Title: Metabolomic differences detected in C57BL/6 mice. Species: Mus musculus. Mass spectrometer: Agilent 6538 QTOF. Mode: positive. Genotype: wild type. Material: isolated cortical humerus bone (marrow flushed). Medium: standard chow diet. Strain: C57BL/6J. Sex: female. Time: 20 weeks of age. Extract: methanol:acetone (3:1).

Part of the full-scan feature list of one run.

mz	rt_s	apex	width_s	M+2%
212.140	11	1.1e4	43	-
498.891	11	1.1e4	38	-
566.880	11	1.1e4	39	-
702.850	11	8.3e3	18	-
770.841	11	7.5e3	32	-
158.959	14	3.2e4	41	-
150.123	14	2.7e4	41	-
100.109	14	1.7e4	41	-
634.865	14	1.1e4	38	-
138.097	15	2.1e4	10	-
162.123	15	1.4e4	42	-
137.106	15	1.2e4	8	-
103.127	15	8.1e3	40	-
108.077	17	1.4e4	42	-
144.977	17	8.8e3	42	-
226.152	18	9.6e3	43	-
122.095	20	2.4e5	31	-
102.127	21	8.6e4	30	-
121.086	22	8.8e3	41	-
294.932	24	2.4e4	40	-
148.110	24	1.2e4	42	-
162.996	24	8.3e3	7	-
261.128	29	1.1e4	31	-
137.110	30	1.3e4	29	-
134.093	30	9.2e3	41	-
118.120	32	8.0e3	42	-
162.996	41	9.6e3	8	-
217.097	41	8.6e3	26	-
132.984	41	8.4e3	41	-
135.001	43	1.0e4	41	-
184.977	43	8.4e3	30	-
553.251	51	4.2e4	5	-
659.281	51	3.7e4	5	-
413.261	51	8.4e3	8	-
453.312	51	6.9e3	5	-
343.216	52	6.4e4	5	-
365.200	52	5.2e4	5	-
685.432	52	4.1e4	7	-
433.251	52	3.4e4	7	-
317.203	52	3.1e4	4	-
383.065	52	7.2e3	8	-
359.216	54	1.4e5	5	-
521.299	54	1.0e5	5	-
398.235	54	5.0e4	5	-
383.215	54	3.4e4	5	-
335.216	54	3.1e4	5	-
357.195	54	2.0e4	5	-
403.241	54	1.3e4	7	-
387.242	54	1.2e4	4	-
599.106	54	9.2e3	5	-
549.331	54	7.8e3	5	-
307.181	54	7.2e3	4	-
609.355	55	1.1e5	4	-
565.324	55	1.1e5	5	-
419.235	55	9.3e4	4	-
375.210	55	4.1e4	5	-
332.325	55	2.8e4	4	-
491.292	55	1.5e4	4	-
779.400	55	1.4e4	5	-
637.383	55	9.0e3	5	-
463.259	56	1.3e5	8	-
361.229	56	1.2e5	5	-
507.284	56	5.9e4	7	-
179.140	56	2.1e4	7	-
284.326	56	1.1e4	4	-
655.385	56	8.5e3	11	-
697.402	58	2.6e4	10	-
460.262	59	6.9e5	5	5
851.389	59	6.8e5	10	16
823.364	59	7.3e4	5	-
595.340	59	5.1e4	7	-
551.314	59	4.0e4	5	-
741.426	59	1.9e4	7	-
487.353	59	1.8e4	5	-
581.354	60	3.5e6	4	-
537.333	60	2.5e6	5	6
493.306	60	1.6e6	5	5
437.183	60	1.5e6	7	5
560.407	60	9.0e5	5	6
576.401	60	7.3e5	7	7
449.279	60	5.8e5	5	5
415.208	60	4.7e5	5	5
516.380	60	4.6e5	5	6
605.438	60	4.0e5	5	4
532.379	60	3.6e5	5	-
597.336	60	2.8e5	7	14
472.353	60	2.4e5	7	-
405.255	60	2.0e5	7	4
461.263	60	1.4e5	8	-
119.082	60	1.3e5	5	-
553.308	60	1.2e5	5	12
268.205	60	7.0e4	5	-
428.328	60	6.4e4	5	-
639.360	60	5.2e4	5	-
409.171	60	4.8e4	7	-
444.324	60	4.4e4	5	-
130.155	60	3.9e4	7	-
727.411	60	3.7e4	7	-
509.284	60	3.7e4	5	-
400.334	60	3.3e4	5	-
